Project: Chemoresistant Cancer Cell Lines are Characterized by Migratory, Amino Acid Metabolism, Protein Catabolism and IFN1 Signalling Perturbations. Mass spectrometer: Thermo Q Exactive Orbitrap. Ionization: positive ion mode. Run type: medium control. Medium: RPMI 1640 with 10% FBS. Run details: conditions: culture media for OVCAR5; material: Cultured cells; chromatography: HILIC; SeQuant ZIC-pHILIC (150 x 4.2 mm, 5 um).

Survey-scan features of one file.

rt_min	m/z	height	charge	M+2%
10.55	130.0290	1.3e6	-	-
10.55	285.8163	7.5e5	-	-
10.57	130.0639	2.7e6	-	-
10.57	239.1058	2.3e6	-	-
10.57	132.0800	2.1e6	-	-
10.60	144.9941	2.5e6	-	-
10.60	130.0698	2.5e6	-	-
10.60	145.0049	1.8e6	-	-
10.60	146.9926	1.1e6	-	-
10.60	147.0030	1.1e6	-	-
10.60	301.1507	1.0e6	-	-
10.60	276.7279	8.9e5	-	-
10.60	212.8971	5.5e5	-	-
10.60	90.0915	4.7e5	-	-
10.61	160.0967	9.1e5	-	-
10.63	131.3371	1.5e6	-	-
10.64	106.0864	1.4e6	-	-
10.64	174.0137	1.2e6	-	-
10.64	340.2813	8.8e5	-	-
10.66	400.2443	1.1e6	-	-
10.66	144.9362	1.1e6	-	-
10.66	258.1087	8.5e5	-	-
10.66	233.9274	8.4e5	-	-
10.66	162.9846	7.3e5	-	-
10.66	88.0756	5.3e5	-	-
10.67	476.1355	2.0e6	-	-
10.67	227.6772	9.4e5	-	-
10.67	237.0868	8.3e5	-	-
10.67	215.0943	7.0e5	-	-
10.69	118.1010	3.2e6	-	-
10.69	118.0749	2.6e6	-	-
10.69	358.2699	2.0e6	-	-
10.69	477.1348	1.1e6	-	-
10.69	115.0756	1.1e6	-	-
10.69	138.1158	7.6e5	-	-
10.69	114.0917	7.5e5	-	-
10.70	212.0875	3.0e6	-	-
10.70	190.0825	1.7e6	-	-
10.70	311.9654	1.2e6	-	-
10.70	238.9147	1.1e6	-	-
10.70	475.1352	7.1e5	-	-
10.72	174.1309	7.4e5	-	-
10.73	132.1439	3.2e6	-	-
10.73	280.1391	2.9e6	-	-
10.73	144.9629	2.3e6	-	-
10.73	145.0052	1.8e6	-	-
10.73	417.7748	9.7e5	-	-
10.73	302.1210	9.6e5	-	-
10.73	222.0382	6.0e5	-	-
10.75	118.0523	2.3e6	-	-
10.75	132.8729	2.0e6	-	-
10.75	131.3377	2.0e6	-	-
10.75	346.0921	1.4e6	-	-
10.75	586.2991	1.2e6	-	-
10.75	257.1492	8.3e5	-	-
10.76	174.1239	3.2e6	-	-
10.76	154.0838	2.4e6	-	-
10.76	237.0484	1.8e6	-	-
10.76	405.8068	1.2e6	-	-
10.76	504.3276	1.1e6	-	-
10.78	119.0835	2.8e6	-	-
10.78	456.2057	2.5e6	-	-
10.78	457.2042	2.2e6	-	-
10.78	309.9671	1.9e6	-	-
10.78	132.1307	1.4e6	-	-
10.78	537.1979	8.1e5	-	-
10.78	672.1946	7.1e5	-	-
10.79	132.0644	3.2e6	-	-
10.79	235.1651	2.1e6	-	-
10.79	297.0870	1.6e6	-	-
10.79	285.1786	1.6e6	-	-
10.79	176.0658	1.1e6	-	-
10.79	535.1979	1.1e6	-	-
10.81	118.0543	1.7e6	-	-
10.81	458.2032	1.4e6	-	-
10.81	557.1794	9.2e5	-	-
10.82	132.1243	2.4e6	-	-
10.84	585.4411	5.6e5	-	-
10.85	413.2881	8.8e5	-	-
10.87	118.0977	3.1e6	-	-
10.87	180.1157	2.9e6	-	-
10.87	144.9592	1.7e6	-	-
10.87	118.1047	1.2e6	-	-
10.87	210.8990	9.3e5	-	-
10.87	461.1392	8.1e5	-	-
10.88	423.1833	8.5e5	-	-
10.90	514.3126	1.0e6	-	-
10.90	122.0690	7.8e5	-	-
10.90	213.1232	6.8e5	-	-
10.91	144.9729	2.6e6	-	-
10.91	191.1028	2.1e6	-	-
10.91	232.1908	5.4e5	-	-
10.93	145.0015	2.5e6	-	-
10.93	238.9147	1.1e6	-	-
10.93	145.0271	1.1e6	-	-
10.93	146.9646	9.3e5	-	-
10.93	271.1433	6.7e5	-	-
10.93	146.9569	6.7e5	-	-
10.94	102.0664	1.0e6	-	-
10.94	322.8276	7.8e5	-	-
10.94	212.8971	5.6e5	-	-
10.96	157.0973	2.6e6	-	-
10.96	575.1330	7.9e5	-	-
10.96	375.2391	7.3e5	-	-
10.96	160.0967	6.3e5	-	-
10.97	132.0853	2.4e6	-	-
10.97	144.9979	2.0e6	-	-
10.97	132.1214	1.5e6	-	-
10.97	414.7808	8.0e5	-	-
10.97	123.9549	6.6e5	-	-
10.99	144.9703	3.2e6	-	-
10.99	146.9683	1.5e6	-	-
10.99	178.0863	1.2e6	-	-
10.99	327.8468	1.2e6	-	-
10.99	159.0766	8.3e5	-	-
10.99	225.1320	7.1e5	-	-
10.99	249.1848	6.7e5	-	-
10.99	324.8656	6.6e5	-	-
11.02	258.1086	1.2e6	-	-
11.02	295.1294	7.1e5	-	-
11.03	144.9633	2.6e6	-	-
11.03	417.7749	1.6e6	-	-
11.03	146.9925	1.3e6	-	-
11.03	112.0507	1.2e6	-	-
11.03	146.9608	1.2e6	-	-
11.05	145.0044	2.8e6	-	-
11.05	212.1341	1.6e6	-	-
11.05	212.0619	1.4e6	-	-
11.05	147.0023	1.2e6	-	-
11.05	131.0705	6.4e5	-	-
11.06	150.0421	3.1e6	-	-
11.06	343.9373	2.8e6	-	-
11.06	191.0851	8.3e5	-	-
11.06	384.0063	6.3e5	-	-
11.06	125.9537	5.7e5	-	-
11.08	227.6774	1.5e6	-	-
11.08	194.0225	9.9e5	-	-
11.08	382.0074	8.6e5	-	-
11.08	322.8671	7.1e5	-	-
11.08	193.0949	6.0e5	-	-
11.10	172.0403	2.1e6	-	-
11.10	87.0264	8.6e5	-	-
11.10	380.0117	8.1e5	-	-
11.10	372.7511	8.0e5	-	-
11.10	149.1323	7.4e5	-	-
11.10	116.0708	6.7e5	-	-
11.10	155.0690	6.5e5	-	-
11.10	229.1547	5.1e5	-	-
11.11	341.9391	2.7e6	-	-
11.11	502.7114	1.8e6	-	-
11.11	504.7094	1.7e6	-	-
11.11	186.1239	9.6e5	-	-
11.11	321.0916	8.2e5	-	-
11.11	430.8713	5.7e5	-	-
11.11	148.0605	5.6e5	-	-
11.11	100.1120	5.6e5	-	-
11.13	138.0489	2.0e6	-	-
11.13	227.1874	7.6e5	-	-
11.14	150.1099	1.9e6	-	-
11.14	158.0679	1.0e6	-	-
11.14	145.0302	9.4e5	-	-
11.14	432.8704	9.0e5	-	-
11.14	172.1164	8.3e5	-	-
11.14	324.8257	8.3e5	-	-
11.14	134.0311	7.0e5	-	-
11.14	376.2260	6.3e5	-	-
11.14	109.0635	4.8e5	-	-
11.16	102.0551	2.5e6	-	-
11.16	254.0101	2.5e6	-	-
11.16	150.0114	2.2e6	-	-
11.16	135.0350	7.5e5	-	-
11.16	701.4927	6.1e5	-	-
11.17	150.0748	3.2e6	-	-
11.17	138.0550	3.1e6	-	-
11.17	215.0943	9.9e5	-	-
11.17	300.2041	8.9e5	-	-
11.17	500.7129	8.6e5	-	-
11.17	299.1096	6.4e5	-	-
11.19	213.9780	3.2e6	-	-
11.19	164.9815	1.0e6	-	-
11.19	170.1176	9.5e5	-	-
11.19	195.1221	9.5e5	-	-
11.19	340.7388	7.1e5	-	-
11.19	239.1274	6.2e5	-	-
11.19	252.0479	6.1e5	-	-
11.19	354.1483	6.0e5	-	-
11.19	245.1858	5.4e5	-	-
11.20	363.1423	1.3e6	-	-
11.20	259.0204	7.7e5	-	-
11.23	150.0780	1.4e6	-	-
11.23	285.8169	1.0e6	-	-
11.25	212.1163	1.8e6	-	-
11.25	212.1122	1.3e6	-	-
11.25	95.0605	1.1e6	-	-
11.25	212.0680	1.1e6	-	-
11.25	416.7788	9.0e5	-	-
11.25	212.1280	7.6e5	-	-
11.25	225.1315	5.8e5	-	-
11.26	144.9370	9.4e5	-	-
11.26	506.7075	7.8e5	-	-
11.26	277.2292	7.3e5	-	-
11.26	322.8275	7.2e5	-	-
11.28	191.0551	1.4e6	-	-
11.28	132.0809	1.1e6	-	-
11.28	249.0611	1.0e6	-	-
11.28	130.0652	7.4e5	-	-
11.28	278.1234	7.2e5	-	-
11.28	472.3770	5.2e5	-	-
11.28	114.0915	4.7e5	-	-
11.29	194.1177	2.7e6	-	-
11.29	144.9631	2.6e6	-	-
11.29	144.9979	2.1e6	-	-
11.29	212.0610	1.7e6	-	-
11.29	205.0652	1.4e6	-	-
11.29	212.1231	1.4e6	-	-
11.29	698.3277	1.2e6	3	-
11.29	146.9606	1.1e6	-	-
11.29	146.9968	9.6e5	-	-
11.29	431.1690	8.1e5	-	-
11.29	127.0728	7.5e5	-	-
11.31	123.0554	1.0e6	-	-
11.32	243.0530	2.0e6	-	-
11.32	193.1419	1.8e6	-	-
11.32	145.0282	1.1e6	-	-
11.32	115.0541	6.6e5	-	-
11.32	279.1590	6.4e5	-	-
11.32	175.0714	6.4e5	-	-
11.32	206.0914	5.8e5	-	-
11.34	144.9941	3.1e6	-	-
11.34	146.0601	2.5e6	-	-
11.34	144.0811	2.0e6	-	-
11.34	240.1100	1.3e6	-	-
11.34	117.0574	1.1e6	-	-
11.34	147.0271	5.0e5	-	-
11.35	118.0653	2.3e6	-	-
11.35	422.2182	1.4e6	-	-
11.35	170.0601	9.1e5	-	-
11.37	217.1238	2.4e6	-	-
11.37	199.0636	1.7e6	-	-
11.37	575.1298	1.4e6	-	-
11.37	171.1490	4.9e5	-	-
11.38	310.0436	1.5e6	-	-
11.38	196.8845	1.3e6	-	-
11.38	391.2840	8.0e5	-	-
11.38	426.1867	7.9e5	-	-
11.40	159.0918	1.6e6	-	-
11.40	600.4054	8.7e5	-	-
11.40	172.1333	6.2e5	-	-
11.40	321.0763	6.0e5	-	-
11.41	204.0869	3.2e6	-	-
11.41	222.0973	2.6e6	-	-
11.41	199.1012	7.5e5	-	-
11.41	417.1876	6.3e5	-	-
11.43	297.0937	6.0e5	-	-
11.43	326.8635	5.1e5	-	-
11.43	217.1073	4.9e5	-	-
11.44	308.0455	3.0e6	1	-
11.44	697.9940	1.5e6	-	-
11.44	276.1958	1.3e6	-	-
11.44	215.0354	8.5e5	-	-
11.44	383.2176	7.9e5	-	-
11.44	186.0764	7.7e5	-	-
11.44	224.1130	6.0e5	-	-
11.44	396.9780	5.6e5	-	-
11.44	242.7921	4.8e5	-	-
11.46	244.0792	1.8e6	-	-
11.46	195.1347	1.7e6	-	-
11.47	144.9667	1.4e6	-	-
11.47	212.0677	9.5e5	-	-
11.47	144.9373	8.2e5	-	-
11.47	146.9995	4.7e5	-	-
11.49	212.1290	6.4e5	-	-
11.50	333.8113	1.3e6	-	-
11.50	244.8785	6.6e5	-	-
11.50	144.0657	5.4e5	-	-
11.50	420.7460	5.0e5	-	-
11.52	101.0599	1.2e6	-	-
11.52	422.7439	8.9e5	-	-
11.52	212.8972	6.3e5	-	-
11.52	134.0812	5.8e5	-	-
11.52	246.0960	5.7e5	-	-
11.52	212.1754	5.2e5	-	-
11.52	239.1390	5.1e5	-	-
11.53	144.9920	2.4e6	-	-
11.53	242.8807	7.7e5	-	-
11.55	424.7421	1.0e6	-	-
11.55	335.8091	6.3e5	-	-
11.55	413.2890	5.9e5	-	-
11.55	372.7513	5.5e5	-	-
11.55	511.6772	4.9e5	-	-
11.56	144.9630	1.5e6	-	-
11.56	127.0503	1.0e6	-	-
11.56	212.0612	9.6e5	-	-
11.56	477.1628	8.3e5	-	-
11.56	145.0287	7.6e5	-	-
11.58	119.0163	2.3e6	-	-
11.58	347.0412	7.2e5	-	-
11.58	147.0012	5.7e5	-	-
11.59	238.9910	1.0e6	-	-
11.59	144.9587	9.1e5	-	-
11.62	455.1809	1.1e6	-	-
11.62	419.0558	5.2e5	-	-
11.64	136.0427	1.1e6	-	-
11.65	144.9363	7.3e5	-	-
11.65	396.0633	5.6e5	-	-
11.67	249.0209	9.8e5	-	-
11.67	170.0808	5.5e5	-	-
11.68	270.1353	2.0e6	-	-
11.68	291.0319	9.4e5	-	-
11.68	162.1127	9.2e5	-	-
11.68	244.0662	9.0e5	-	-
11.68	269.1391	6.0e5	-	-
11.68	295.0274	5.7e5	-	-
11.68	460.1091	4.7e5	-	-
11.70	275.0907	2.4e6	-	-
11.70	164.0919	2.2e6	-	-
11.71	253.1089	9.9e5	-	-
11.71	146.9963	5.8e5	-	-
11.73	145.0472	2.0e6	-	-
11.73	274.0935	8.0e5	-	-
11.73	331.8129	6.9e5	-	-
11.74	359.1846	5.5e5	-	-
11.74	197.1287	5.4e5	-	-
11.76	278.1239	6.1e5	-	-
11.76	418.0451	5.9e5	-	-
11.78	293.0287	6.5e5	-	-
11.78	148.0685	5.0e5	-	-
11.79	145.0014	1.2e6	-	-
11.79	212.1290	6.7e5	-	-
11.79	146.9999	6.1e5	-	-
11.79	247.1289	4.8e5	-	-
11.79	272.2333	4.7e5	-	-
11.79	372.0632	4.7e5	-	-
11.81	169.0474	1.4e6	-	-
11.81	173.0422	7.9e5	-	-
11.81	305.2285	6.0e5	-	-
11.84	245.0770	8.0e5	-	-
11.84	351.2503	6.5e5	-	-
11.85	217.0683	1.1e6	-	-
11.87	244.0791	1.6e6	-	-
11.88	144.9596	1.4e6	-	-
11.88	204.0302	1.2e6	-	-
11.90	337.0871	2.2e6	-	-
11.90	478.1465	1.2e6	-	-
11.90	380.1348	8.9e5	-	-
11.90	462.3500	5.4e5	-	-
11.90	229.1817	4.8e5	-	-
11.91	191.0290	2.1e6	-	-
11.91	145.0288	9.3e5	-	-
11.91	500.7127	5.3e5	-	-
11.91	168.0690	5.1e5	-	-
11.93	144.9629	1.7e6	-	-
11.93	212.0617	1.0e6	-	-
11.93	212.1227	8.3e5	-	-
11.93	146.9964	6.2e5	-	-
11.94	88.0756	6.7e5	-	-
11.94	264.1445	4.8e5	-	-
11.96	145.0050	1.6e6	-	-
11.96	115.0503	1.0e6	-	-
11.96	276.1443	8.5e5	-	-
11.96	225.1317	5.7e5	-	-
11.96	212.0169	5.4e5	-	-
11.96	494.0980	5.4e5	-	-
11.97	212.0677	1.1e6	-	-
11.97	146.9898	9.9e5	-	-
11.97	402.1168	5.9e5	-	-
11.97	172.1164	5.7e5	-	-
11.97	187.1076	5.7e5	-	-
11.99	203.1391	2.7e6	-	-
11.99	143.0816	2.1e6	-	-
11.99	145.0015	1.9e6	-	-
11.99	156.1021	1.7e6	-	-
11.99	144.9667	1.5e6	-	-
11.99	127.0503	1.2e6	-	-
11.99	443.1367	6.6e5	-	-
11.99	359.0683	5.6e5	-	-
12.00	400.2441	1.0e6	-	-
12.00	210.8989	9.5e5	-	-
12.00	349.7666	9.3e5	-	-
12.00	324.8656	7.1e5	-	-
12.00	123.9548	6.6e5	-	-
12.00	445.1359	5.5e5	-	-
12.02	149.0233	7.4e5	-	-
12.02	500.2969	7.3e5	-	-
12.02	465.1177	5.2e5	-	-
12.02	145.0972	4.7e5	-	-
12.03	133.0609	2.5e6	-	-
12.05	235.1651	1.0e6	-	-
12.05	398.7988	8.8e5	-	-
12.05	212.0130	6.1e5	-	-
12.05	212.1733	5.4e5	-	-
12.06	212.0561	8.7e5	-	-
12.06	124.0873	6.6e5	-	-
12.06	322.8275	5.5e5	-	-
12.08	159.1129	2.7e6	-	-
12.08	330.1769	1.8e6	-	-
12.08	276.7278	1.5e6	-	-
12.08	318.0614	5.8e5	-	-
12.09	344.2545	1.4e6	-	-
12.09	245.1497	9.6e5	-	-
